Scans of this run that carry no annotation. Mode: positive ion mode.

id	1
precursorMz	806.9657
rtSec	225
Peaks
[89.0581, 59.9%]
[133.0840, 70.7%]
[177.1125, 34.2%]
[481.2664, 24.8%]
[569.3123, 23.1%]
[613.3478, 27.7%]
[796.4777, 53.8%]
[798.4527, 44.3%]
[798.9567, 33.2%]
[806.9617, 100.0%]

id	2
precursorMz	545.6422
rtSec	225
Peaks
[89.0591, 100.0%]
[99.0426, 13.9%]
[111.0413, 10.6%]
[133.0848, 76.8%]
[177.1131, 36.0%]
[393.2129, 16.0%]
[437.2333, 11.5%]
[481.2558, 14.2%]
[503.3134, 11.2%]
[525.2848, 14.9%]

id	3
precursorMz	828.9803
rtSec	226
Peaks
[87.0436, 28.6%]
[89.0583, 26.8%]
[133.0847, 86.9%]
[177.1096, 19.9%]
[817.9883, 22.6%]
[819.0064, 14.2%]
[820.9667, 26.5%]
[826.4966, 24.9%]
[827.0043, 59.6%]
[828.9836, 100.0%]

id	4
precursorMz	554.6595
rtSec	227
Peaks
[87.0401, 10.0%]
[89.0586, 92.8%]
[133.0836, 100.0%]
[160.0396, 11.0%]
[177.1107, 39.7%]
[182.0257, 10.5%]
[195.1207, 14.0%]
[243.1222, 10.2%]
[283.1722, 12.7%]
[481.2625, 9.9%]

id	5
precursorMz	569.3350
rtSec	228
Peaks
[87.0418, 20.9%]
[89.0586, 100.0%]
[133.0844, 74.1%]
[137.0579, 10.6%]
[177.1112, 38.5%]
[221.1354, 17.7%]
[239.1524, 15.2%]
[327.2007, 13.1%]
[415.2523, 10.2%]
[481.2628, 8.6%]

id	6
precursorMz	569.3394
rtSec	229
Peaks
[87.0407, 10.9%]
[89.0586, 91.5%]
[124.0795, 9.9%]
[131.0711, 13.6%]
[133.0846, 100.0%]
[177.1115, 56.0%]
[265.1657, 10.2%]
[329.1589, 7.8%]
[481.2668, 11.2%]
[526.2981, 7.9%]

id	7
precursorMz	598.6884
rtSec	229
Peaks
[89.0580, 100.0%]
[133.0852, 73.5%]
[148.0010, 17.0%]
[177.1124, 24.2%]
[265.1631, 18.2%]
[464.2855, 46.4%]
[482.2859, 23.5%]
[502.2241, 20.2%]
[504.2743, 19.3%]
[591.3375, 18.8%]

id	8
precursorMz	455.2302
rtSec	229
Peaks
[89.0580, 4.7%]
[111.1153, 100.0%]
[112.1182, 9.9%]
[127.1101, 17.2%]
[129.1263, 10.1%]
[133.0843, 6.0%]
[177.1129, 6.0%]
[309.0982, 17.6%]
[411.1710, 9.1%]
[419.2081, 6.6%]

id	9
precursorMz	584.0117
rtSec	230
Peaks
[89.0583, 100.0%]
[133.0849, 75.9%]
[143.0796, 10.8%]
[177.1133, 52.7%]
[221.1384, 14.8%]
[261.1303, 13.8%]
[313.8452, 14.0%]
[327.1961, 12.5%]
[493.1697, 10.8%]
[547.3411, 12.1%]

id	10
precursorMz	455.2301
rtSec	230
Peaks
[89.0581, 6.5%]
[111.1158, 100.0%]
[112.1130, 5.5%]
[127.1099, 50.7%]
[129.1257, 11.5%]
[133.0823, 4.7%]
[177.1120, 5.1%]
[309.0966, 14.1%]
[325.0934, 5.1%]
[419.2143, 9.5%]

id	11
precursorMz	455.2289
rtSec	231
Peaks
[109.0999, 12.4%]
[111.1153, 100.0%]
[112.1175, 12.9%]
[127.1110, 76.9%]
[128.1131, 6.9%]
[129.1270, 17.0%]
[180.9756, 3.3%]
[307.0855, 3.3%]
[309.0995, 16.1%]
[419.2008, 5.0%]

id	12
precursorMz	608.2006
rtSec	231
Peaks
[89.0581, 62.0%]
[114.0353, 20.8%]
[133.0839, 39.8%]
[143.0797, 87.0%]
[160.0420, 83.8%]
[466.1271, 100.0%]
[550.2207, 24.0%]
[605.9921, 38.0%]
[606.6684, 23.4%]
[608.2029, 43.5%]

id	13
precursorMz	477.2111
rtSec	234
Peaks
[127.1113, 64.8%]
[202.9604, 60.3%]
[220.9721, 100.0%]
[249.1109, 67.7%]
[251.1268, 40.0%]
[329.0645, 74.5%]
[331.0837, 46.1%]
[459.1959, 83.5%]
[475.1917, 39.4%]
[477.2108, 78.4%]

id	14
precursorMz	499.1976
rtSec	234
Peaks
[89.0589, 60.2%]
[102.0667, 21.1%]
[133.0827, 15.6%]
[144.0747, 21.1%]
[177.1113, 29.5%]
[198.9622, 41.9%]
[327.0843, 15.3%]
[371.0668, 14.2%]
[497.1826, 100.0%]
[499.1955, 98.9%]

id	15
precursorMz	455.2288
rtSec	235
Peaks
[111.1157, 86.5%]
[112.1201, 6.8%]
[115.0879, 2.5%]
[127.1107, 100.0%]
[128.1136, 11.2%]
[129.1261, 22.6%]
[309.1069, 13.7%]
[325.0883, 4.0%]
[369.1931, 3.2%]
[419.2100, 3.3%]

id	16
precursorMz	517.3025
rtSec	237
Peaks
[126.0198, 12.1%]
[208.0614, 11.6%]
[227.1407, 9.2%]
[319.2420, 10.8%]
[337.2514, 18.9%]
[462.2657, 100.0%]
[463.2704, 22.0%]
[480.2775, 31.9%]
[481.2781, 10.0%]
[498.2862, 14.2%]

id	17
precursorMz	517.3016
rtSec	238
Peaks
[126.0200, 15.6%]
[208.0631, 11.8%]
[227.1428, 13.3%]
[319.2425, 10.0%]
[337.2509, 26.1%]
[338.2569, 10.2%]
[462.2657, 100.0%]
[463.2682, 34.2%]
[480.2766, 33.9%]
[481.2791, 9.2%]

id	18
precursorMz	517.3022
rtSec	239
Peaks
[126.0201, 11.1%]
[213.1624, 9.2%]
[227.1411, 7.6%]
[319.2399, 8.9%]
[337.2526, 19.1%]
[462.2669, 100.0%]
[463.2709, 21.2%]
[480.2778, 23.9%]
[481.2802, 10.8%]
[498.2848, 11.5%]

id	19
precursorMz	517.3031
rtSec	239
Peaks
[126.0212, 15.4%]
[208.0638, 11.8%]
[337.2500, 29.8%]
[338.2559, 11.1%]
[462.2666, 100.0%]
[463.2691, 27.8%]
[464.2663, 13.7%]
[480.2732, 29.5%]
[481.2801, 11.6%]
[498.2862, 12.9%]

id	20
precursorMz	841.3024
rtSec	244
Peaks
[304.1100, 65.2%]
[437.1669, 48.0%]
[446.1881, 16.6%]
[506.1738, 19.8%]
[655.2354, 43.3%]
[656.2415, 22.9%]
[797.3098, 100.0%]
[798.3016, 29.8%]
[799.3113, 26.0%]
[841.3049, 76.2%]

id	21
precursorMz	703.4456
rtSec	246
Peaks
[116.0714, 9.0%]
[116.1057, 15.7%]
[127.0745, 15.1%]
[144.0995, 7.8%]
[158.1165, 100.0%]
[159.1199, 16.9%]
[522.3273, 13.8%]
[540.3601, 25.5%]
[558.3609, 97.6%]
[559.3700, 23.2%]

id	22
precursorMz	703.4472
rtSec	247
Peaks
[83.0499, 10.1%]
[116.0670, 9.1%]
[127.0740, 11.9%]
[144.1040, 8.0%]
[158.1160, 81.2%]
[522.3400, 22.2%]
[540.3577, 15.2%]
[558.3634, 100.0%]
[559.3686, 28.4%]
[703.4456, 15.8%]

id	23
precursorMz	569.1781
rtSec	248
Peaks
[115.0486, 9.4%]
[143.0795, 100.0%]
[160.0421, 51.9%]
[166.0352, 7.9%]
[177.0699, 10.6%]
[182.0246, 7.9%]
[225.0659, 10.4%]
[333.0915, 15.1%]
[451.2192, 7.6%]
[466.1658, 7.5%]

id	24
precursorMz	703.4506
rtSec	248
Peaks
[116.1058, 12.0%]
[127.0744, 16.1%]
[158.1159, 100.0%]
[159.1195, 7.8%]
[233.1541, 7.4%]
[522.3284, 7.4%]
[540.3521, 11.3%]
[541.3518, 7.1%]
[558.3630, 75.3%]
[559.3658, 12.6%]

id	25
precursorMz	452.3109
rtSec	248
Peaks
[110.0723, 5.4%]
[145.0868, 5.3%]
[156.0747, 20.7%]
[160.0402, 8.0%]
[344.1995, 5.3%]
[406.3011, 9.6%]
[414.2942, 14.3%]
[432.3171, 7.2%]
[450.3037, 18.6%]
[452.3134, 100.0%]

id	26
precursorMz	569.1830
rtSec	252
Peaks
[133.0858, 22.7%]
[140.0159, 10.1%]
[143.0802, 100.0%]
[160.0408, 42.8%]
[182.0262, 8.3%]
[197.0795, 9.0%]
[204.0105, 8.5%]
[333.0876, 13.3%]
[470.2652, 11.5%]
[471.2623, 10.6%]

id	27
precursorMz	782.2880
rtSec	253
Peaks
[182.0346, 11.6%]
[227.1205, 14.1%]
[297.1170, 15.4%]
[298.1317, 13.6%]
[479.2410, 11.6%]
[523.2341, 15.9%]
[524.2411, 11.1%]
[582.2455, 100.0%]
[583.2570, 73.2%]
[764.2747, 27.5%]

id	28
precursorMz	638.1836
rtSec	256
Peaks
[75.0256, 15.7%]
[143.0800, 100.0%]
[160.0434, 70.8%]
[189.0658, 19.1%]
[274.0613, 16.0%]
[333.0919, 33.2%]
[336.0654, 15.4%]
[436.2839, 16.0%]
[538.2446, 33.5%]
[539.2603, 18.5%]

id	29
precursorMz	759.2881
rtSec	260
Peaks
[238.1140, 23.7%]
[261.1508, 13.4%]
[273.1195, 18.1%]
[297.1198, 43.3%]
[298.1288, 18.7%]
[416.2631, 18.1%]
[474.1553, 15.0%]
[741.2784, 12.8%]
[742.2880, 16.2%]
[759.2796, 100.0%]

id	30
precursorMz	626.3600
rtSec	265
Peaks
[227.9295, 4.9%]
[414.2965, 14.6%]
[432.3080, 7.4%]
[450.3238, 8.1%]
[456.9983, 5.8%]
[476.9995, 10.1%]
[541.0139, 5.6%]
[559.0087, 5.0%]
[623.0305, 100.0%]
[624.0349, 46.8%]

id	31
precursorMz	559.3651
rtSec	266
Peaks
[116.0689, 10.4%]
[116.1058, 23.8%]
[123.0774, 11.4%]
[158.1162, 100.0%]
[159.1203, 12.2%]
[233.1515, 6.5%]
[504.3098, 8.5%]
[522.3403, 23.3%]
[523.3447, 7.3%]
[559.3657, 5.7%]

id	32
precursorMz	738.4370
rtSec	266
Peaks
[158.1153, 8.3%]
[159.1176, 12.7%]
[225.1060, 8.6%]
[343.2148, 8.3%]
[466.2861, 11.8%]
[466.7550, 8.8%]
[576.2522, 8.1%]
[580.3517, 18.4%]
[719.0312, 8.8%]
[738.4449, 100.0%]

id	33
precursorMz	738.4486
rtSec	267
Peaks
[139.9879, 7.4%]
[158.1107, 11.5%]
[343.0899, 6.8%]
[466.2621, 10.7%]
[557.2094, 8.5%]
[576.3741, 7.6%]
[580.3282, 12.0%]
[643.5455, 7.4%]
[735.4610, 10.1%]
[738.4412, 100.0%]

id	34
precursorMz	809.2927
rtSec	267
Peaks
[193.1669, 17.3%]
[197.1087, 11.8%]
[237.1743, 11.4%]
[241.1323, 17.3%]
[321.1180, 12.8%]
[440.1158, 11.4%]
[457.1546, 17.0%]
[475.1708, 20.1%]
[603.1849, 15.6%]
[809.2847, 100.0%]

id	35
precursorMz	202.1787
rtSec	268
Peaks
[86.0646, 6.7%]
[127.1081, 5.7%]
[174.1808, 21.4%]
[176.9799, 4.2%]
[177.9740, 7.4%]
[179.0375, 6.2%]
[184.1666, 24.9%]
[184.2059, 6.2%]
[200.1296, 8.9%]
[202.1777, 100.0%]

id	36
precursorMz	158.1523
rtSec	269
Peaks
[77.0028, 4.4%]
[102.0903, 10.8%]
[106.9885, 6.4%]
[114.9678, 7.3%]
[117.9501, 5.3%]
[128.9488, 4.4%]
[140.9572, 7.1%]
[158.1526, 100.0%]

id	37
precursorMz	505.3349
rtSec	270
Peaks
[133.0758, 2.6%]
[173.1149, 2.2%]
[187.1095, 2.4%]
[277.2161, 2.3%]
[298.9578, 2.6%]
[309.2057, 2.2%]
[313.1964, 2.2%]
[501.3838, 3.2%]
[503.2716, 2.3%]
[505.3339, 100.0%]

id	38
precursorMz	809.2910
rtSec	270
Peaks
[189.0993, 8.3%]
[226.1163, 8.9%]
[255.1103, 16.4%]
[256.1091, 10.4%]
[274.1719, 8.3%]
[299.1386, 71.9%]
[300.1403, 8.5%]
[302.1351, 8.5%]
[603.1825, 9.6%]
[809.2941, 100.0%]

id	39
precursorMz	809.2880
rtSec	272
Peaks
[161.0789, 11.6%]
[164.0965, 15.3%]
[237.1093, 17.2%]
[255.1090, 13.1%]
[256.1185, 16.6%]
[299.1410, 57.2%]
[347.1496, 10.9%]
[742.9051, 11.2%]
[764.1404, 15.0%]
[809.2913, 100.0%]

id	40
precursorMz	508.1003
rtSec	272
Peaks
[144.0427, 54.6%]
[331.2140, 9.5%]
[365.0637, 10.9%]
[379.1269, 9.8%]
[386.2297, 10.6%]
[486.5070, 12.0%]
[500.2416, 10.1%]
[505.2569, 12.3%]
[505.3330, 100.0%]
[506.3390, 10.9%]

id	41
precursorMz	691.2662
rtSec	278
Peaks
[292.1477, 20.1%]
[320.1441, 42.2%]
[321.1536, 33.6%]
[338.1487, 21.1%]
[346.1284, 51.2%]
[538.2197, 37.0%]
[539.2311, 20.4%]
[556.2347, 83.7%]
[673.2624, 24.6%]
[691.2642, 100.0%]

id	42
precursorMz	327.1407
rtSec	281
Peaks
[85.0293, 11.4%]
[86.0295, 3.7%]
[131.0643, 4.6%]
[181.0104, 4.9%]
[207.0630, 5.2%]
[229.0553, 3.4%]
[257.1308, 4.3%]
[269.1732, 5.6%]
[281.1347, 5.7%]
[327.1404, 100.0%]

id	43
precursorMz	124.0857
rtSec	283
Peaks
[116.9731, 5.2%]
[124.0856, 100.0%]

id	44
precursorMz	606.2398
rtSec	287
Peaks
[126.0209, 19.0%]
[165.0913, 31.4%]
[208.0627, 36.2%]
[320.1393, 33.5%]
[485.1902, 21.4%]
[487.2168, 25.7%]
[511.1674, 28.4%]
[513.1829, 100.0%]
[514.1832, 36.7%]
[515.1809, 17.2%]

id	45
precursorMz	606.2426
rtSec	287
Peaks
[177.0903, 15.1%]
[208.0610, 45.3%]
[318.1287, 12.7%]
[320.1417, 22.1%]
[487.2013, 49.9%]
[511.1688, 15.1%]
[512.1709, 14.8%]
[513.1808, 100.0%]
[514.1959, 39.0%]
[603.7987, 13.6%]

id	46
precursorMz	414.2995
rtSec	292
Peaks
[155.0877, 8.4%]
[159.1132, 10.1%]
[189.1618, 8.4%]
[215.1782, 9.1%]
[321.2568, 9.9%]
[339.1219, 12.3%]
[339.2687, 11.8%]
[377.2191, 11.3%]
[389.2146, 16.5%]
[414.2980, 100.0%]

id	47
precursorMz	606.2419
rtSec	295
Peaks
[208.0634, 26.4%]
[320.1451, 9.9%]
[362.1992, 10.3%]
[438.8943, 9.1%]
[487.2033, 46.8%]
[511.1681, 19.8%]
[512.1602, 10.1%]
[513.1822, 100.0%]
[514.1893, 20.7%]
[606.2462, 15.6%]

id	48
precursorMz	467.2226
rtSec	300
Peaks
[131.0836, 14.7%]
[143.1047, 11.2%]
[147.1151, 16.4%]
[227.1430, 10.5%]
[391.1434, 8.9%]
[407.2020, 19.2%]
[409.1833, 10.5%]
[431.3155, 11.5%]
[465.2127, 12.6%]
[467.2257, 100.0%]

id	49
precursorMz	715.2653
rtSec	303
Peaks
[276.0821, 18.0%]
[302.0927, 23.7%]
[319.1361, 9.7%]
[343.1291, 9.0%]
[446.1772, 82.3%]
[447.1781, 16.8%]
[448.2022, 9.4%]
[622.2096, 100.0%]
[623.2126, 25.1%]
[624.2211, 27.2%]

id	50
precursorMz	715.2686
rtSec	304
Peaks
[276.0798, 28.5%]
[276.1176, 16.4%]
[277.0821, 12.5%]
[302.0945, 18.3%]
[318.1237, 14.6%]
[428.1661, 22.2%]
[446.1765, 100.0%]
[447.1796, 36.9%]
[622.2079, 93.1%]
[623.2109, 31.5%]

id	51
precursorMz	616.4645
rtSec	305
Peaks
[117.0917, 81.0%]
[229.9234, 43.8%]
[247.9300, 46.3%]
[290.9241, 65.3%]
[291.2185, 49.6%]
[383.3303, 49.6%]
[393.9731, 90.1%]
[476.0040, 81.0%]
[558.0120, 52.9%]
[616.4563, 100.0%]

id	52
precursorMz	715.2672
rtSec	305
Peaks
[302.0984, 13.4%]
[344.1395, 20.3%]
[360.1555, 10.6%]
[404.1269, 12.9%]
[410.1555, 10.4%]
[428.1736, 10.6%]
[446.1759, 73.3%]
[447.1810, 17.1%]
[622.2102, 100.0%]
[623.1959, 17.7%]

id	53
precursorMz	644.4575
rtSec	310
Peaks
[159.1149, 8.3%]
[176.1492, 10.5%]
[285.2291, 7.2%]
[343.0844, 10.7%]
[343.1296, 15.0%]
[360.1951, 12.7%]
[453.3363, 100.0%]
[454.3394, 33.3%]
[642.3005, 7.2%]
[644.4595, 13.4%]

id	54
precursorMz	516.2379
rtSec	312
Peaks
[238.1033, 28.7%]
[250.1031, 26.3%]
[292.1523, 14.6%]
[306.1258, 18.9%]
[320.1425, 32.5%]
[338.1544, 49.1%]
[380.2009, 100.0%]
[381.2062, 42.7%]
[406.1805, 30.6%]
[516.2305, 38.2%]

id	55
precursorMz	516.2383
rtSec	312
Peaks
[238.0983, 19.2%]
[250.1021, 13.5%]
[320.1382, 17.5%]
[338.1524, 37.6%]
[339.1588, 15.6%]
[380.2024, 100.0%]
[381.2045, 20.4%]
[406.1808, 10.5%]
[499.2750, 11.1%]
[516.2355, 33.6%]

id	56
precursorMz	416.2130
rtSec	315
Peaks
[117.0678, 4.3%]
[119.0840, 100.0%]
[120.0862, 12.8%]
[135.0783, 15.2%]
[136.0823, 6.1%]
[148.0694, 3.3%]
[355.1228, 5.6%]
[357.1442, 4.3%]
[391.1394, 6.3%]
[416.2081, 5.5%]

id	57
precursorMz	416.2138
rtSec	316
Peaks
[91.0545, 5.4%]
[111.0410, 2.8%]
[119.0839, 100.0%]
[120.0862, 19.4%]
[129.0519, 3.4%]
[135.0790, 13.1%]
[281.1394, 6.4%]
[357.1421, 4.5%]
[414.1634, 2.6%]
[416.2158, 3.1%]

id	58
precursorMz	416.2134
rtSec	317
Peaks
[119.0840, 100.0%]
[120.0881, 10.5%]
[133.0660, 2.4%]
[135.0787, 13.3%]
[136.0825, 2.6%]
[147.0645, 2.1%]
[281.1353, 2.4%]
[357.1414, 3.8%]
[414.2262, 2.7%]
[416.2129, 4.8%]

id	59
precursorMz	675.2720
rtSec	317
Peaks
[320.1467, 55.2%]
[338.1487, 19.7%]
[343.1350, 22.9%]
[357.1463, 25.9%]
[380.2156, 20.2%]
[538.2230, 27.4%]
[556.2321, 53.5%]
[582.2188, 26.1%]
[657.2583, 25.9%]
[675.2744, 100.0%]

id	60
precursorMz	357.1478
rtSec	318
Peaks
[85.0271, 40.0%]
[115.0705, 7.9%]
[178.0257, 7.4%]
[199.0744, 10.1%]
[297.2085, 20.9%]
[316.1792, 7.9%]
[341.2538, 9.3%]
[352.1698, 9.6%]
[355.2201, 11.1%]
[357.1457, 100.0%]

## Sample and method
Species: Homo sapiens
Mass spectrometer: maXis
Study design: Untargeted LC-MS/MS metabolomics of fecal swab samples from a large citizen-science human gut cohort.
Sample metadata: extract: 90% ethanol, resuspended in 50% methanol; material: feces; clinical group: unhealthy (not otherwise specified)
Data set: AmericanGut3K dataset
MassIVE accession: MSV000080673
